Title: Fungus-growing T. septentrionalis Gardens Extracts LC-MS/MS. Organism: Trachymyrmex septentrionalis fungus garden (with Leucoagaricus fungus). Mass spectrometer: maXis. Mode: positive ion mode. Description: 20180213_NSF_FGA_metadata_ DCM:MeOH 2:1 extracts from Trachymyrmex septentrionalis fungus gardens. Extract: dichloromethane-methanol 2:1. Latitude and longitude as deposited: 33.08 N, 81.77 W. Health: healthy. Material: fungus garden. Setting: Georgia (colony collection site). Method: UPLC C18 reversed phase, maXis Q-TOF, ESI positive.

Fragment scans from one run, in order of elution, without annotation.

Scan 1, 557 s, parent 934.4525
peak 285.9212 459, peak 299.9346 999, peak 301.9515 305, peak 325.9564 330
peak 357.9409 318, peak 504.1237 329, peak 552.2654 444, peak 599.4957 921
peak 600.5150 379, peak 636.1968 867

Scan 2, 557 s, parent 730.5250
peak 184.0710 838, peak 228.0881 314, peak 239.0879 221, peak 453.3353 211
peak 589.5150 448, peak 591.5159 198, peak 616.3859 301, peak 618.3932 367
peak 728.4863 350, peak 730.5239 999

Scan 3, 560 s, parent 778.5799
peak 184.0357 9, peak 184.0724 81, peak 348.2854 11, peak 463.3128 9
peak 467.2352 9, peak 496.3168 11, peak 580.3627 8, peak 719.5125 18
peak 721.5149 13, peak 778.5781 999

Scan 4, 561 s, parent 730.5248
peak 184.0730 619, peak 294.1377 266, peak 391.2799 301, peak 560.2691 645
peak 561.2713 296, peak 562.2652 237, peak 589.5201 387, peak 590.5181 315
peak 618.4019 233, peak 730.5190 999

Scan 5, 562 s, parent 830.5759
peak 236.0327 200, peak 288.1591 75, peak 334.1652 143, peak 352.1765 89
peak 439.2271 63, peak 658.4381 89, peak 770.5590 151, peak 771.5624 71
peak 828.5690 74, peak 830.5747 999

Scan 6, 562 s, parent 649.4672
peak 185.0835 69, peak 213.0775 326, peak 286.1460 94, peak 304.1563 176
peak 434.3016 72, peak 537.3434 286, peak 538.3370 126, peak 590.4504 67
peak 647.4453 289, peak 649.4605 999

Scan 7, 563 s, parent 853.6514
peak 115.0757 283, peak 175.1353 345, peak 298.1476 279, peak 306.1780 359
peak 316.1565 271, peak 334.1644 999, peak 352.1754 752, peak 353.1699 287
peak 851.5184 425, peak 853.6439 439

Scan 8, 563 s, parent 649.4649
peak 213.0782 275, peak 230.1136 51, peak 294.1321 80, peak 304.1612 43
peak 477.3093 50, peak 535.3229 76, peak 537.3453 188, peak 589.4589 78
peak 647.4437 260, peak 649.4681 999

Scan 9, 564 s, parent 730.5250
peak 184.0693 296, peak 210.0746 358, peak 250.1466 391, peak 259.2061 281
peak 280.1662 283, peak 293.1738 738, peak 554.4133 307, peak 589.5163 270
peak 727.4900 293, peak 730.5238 999

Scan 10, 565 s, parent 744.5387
peak 264.2715 53, peak 290.1384 60, peak 308.1467 119, peak 572.3880 85
peak 572.4201 67, peak 632.4237 53, peak 684.5176 187, peak 741.5058 58
peak 742.5088 176, peak 744.5359 999

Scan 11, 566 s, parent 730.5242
peak 153.1300 353, peak 184.0715 665, peak 207.0994 236, peak 251.1450 238
peak 293.1721 999, peak 294.1748 332, peak 349.2301 251, peak 392.2867 252
peak 590.5455 309, peak 730.5271 859

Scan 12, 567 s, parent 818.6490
peak 282.2802 149, peak 352.1425 174, peak 418.2438 156, peak 594.3896 164
peak 647.4467 116, peak 649.4657 134, peak 660.5092 108, peak 706.5286 356
peak 707.5292 145, peak 818.6454 999

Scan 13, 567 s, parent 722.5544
peak 262.1451 366, peak 263.1456 86, peak 280.1544 104, peak 290.1471 220
peak 291.1437 103, peak 308.1485 999, peak 309.1465 86, peak 327.0714 90
peak 719.5067 86, peak 720.5192 148

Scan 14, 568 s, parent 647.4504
peak 194.0581 98, peak 211.0613 399, peak 213.0694 104, peak 423.2039 180
peak 474.2920 157, peak 475.3017 159, peak 535.3239 312, peak 536.3229 112
peak 587.4280 213, peak 647.4469 999

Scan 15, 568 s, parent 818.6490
peak 153.1297 164, peak 286.0137 144, peak 306.1377 215, peak 338.1984 138
peak 438.2867 148, peak 594.4012 330, peak 603.5428 148, peak 606.5436 139
peak 706.5344 393, peak 818.6467 999

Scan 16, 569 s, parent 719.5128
peak 173.1324 410, peak 174.1361 249, peak 218.1556 292, peak 244.1318 266
peak 290.1398 227, peak 308.1487 999, peak 345.1805 256, peak 576.5132 207
peak 593.3744 285, peak 719.5234 331

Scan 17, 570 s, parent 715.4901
peak 141.0930 249, peak 173.1326 469, peak 174.1356 327, peak 185.1317 301
peak 239.2335 276, peak 327.2293 726, peak 328.2334 450, peak 573.4829 999
peak 574.4893 348, peak 575.4913 323

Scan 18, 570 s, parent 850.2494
peak 223.0640 309, peak 281.0515 169, peak 285.0095 221, peak 299.0565 297
peak 341.0211 175, peak 355.0675 999, peak 356.0711 390, peak 359.0267 276
peak 371.1003 271, peak 429.0922 219

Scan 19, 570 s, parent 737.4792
peak 206.1960 270, peak 308.1371 190, peak 345.1787 202, peak 558.5251 227
peak 575.4233 999, peak 576.4149 346, peak 593.3674 156, peak 599.5119 396
peak 735.4883 277, peak 737.4742 927

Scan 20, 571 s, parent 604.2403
peak 149.1292 41, peak 165.0360 999, peak 166.0408 206, peak 199.9657 40
peak 257.2296 63, peak 332.0233 407, peak 333.0225 173

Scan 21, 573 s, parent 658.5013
peak 149.1296 17, peak 416.2443 33, peak 434.2539 49, peak 435.2539 18
peak 544.3607 27, peak 546.3752 240, peak 547.3832 69, peak 549.3477 13
peak 656.4812 95, peak 658.5002 999

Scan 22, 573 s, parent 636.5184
peak 163.1116 133, peak 165.1282 71, peak 190.1236 306, peak 192.1390 295
peak 218.1150 232, peak 236.1263 201, peak 264.1229 999, peak 265.1285 103
peak 453.2232 130, peak 579.3596 97

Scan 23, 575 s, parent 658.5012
peak 181.0871 24, peak 432.2397 28, peak 434.2482 76, peak 435.2477 39
peak 544.3693 50, peak 546.3760 246, peak 547.3915 91, peak 548.3832 37
peak 656.4885 54, peak 658.5021 999

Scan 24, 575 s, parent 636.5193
peak 163.1098 141, peak 190.1224 145, peak 218.1150 202, peak 262.1058 160
peak 264.1215 999, peak 265.1288 141, peak 327.0753 222, peak 453.2147 273
peak 454.2215 123, peak 579.3566 321

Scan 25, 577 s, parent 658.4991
peak 269.1112 113, peak 299.1537 88, peak 397.1908 85, peak 433.2522 83
peak 434.2498 87, peak 544.3608 218, peak 545.3644 173, peak 546.3807 448
peak 656.4875 802, peak 658.5013 999

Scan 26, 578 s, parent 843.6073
peak 150.0538 81, peak 176.9812 88, peak 382.0936 86, peak 537.3499 106
peak 731.4811 114, peak 761.6112 232, peak 783.5675 181, peak 784.4785 103
peak 784.5878 89, peak 843.6010 999

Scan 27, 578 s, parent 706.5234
peak 177.0874 789, peak 184.0723 133, peak 265.1740 340, peak 336.2084 170
peak 438.2723 130, peak 482.2744 148, peak 548.4048 123, peak 595.4058 142
peak 703.5209 169, peak 706.5250 999

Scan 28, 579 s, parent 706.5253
peak 177.0907 999, peak 178.0911 126, peak 193.1229 259, peak 265.1791 303
peak 266.1815 184, peak 337.2359 375, peak 338.2325 155, peak 595.4105 156
peak 703.0049 155, peak 706.5240 506

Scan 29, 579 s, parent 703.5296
peak 177.0893 999, peak 178.0898 130, peak 193.1174 426, peak 265.1800 495
peak 266.1821 102, peak 337.2343 678, peak 338.2362 208, peak 410.2884 100
peak 425.3288 153, peak 492.3593 120

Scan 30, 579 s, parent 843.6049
peak 221.0893 92, peak 311.1106 144, peak 346.1384 86, peak 393.1584 106
peak 541.2549 101, peak 731.4838 90, peak 761.6023 185, peak 783.5876 117
peak 784.6044 188, peak 843.6087 999
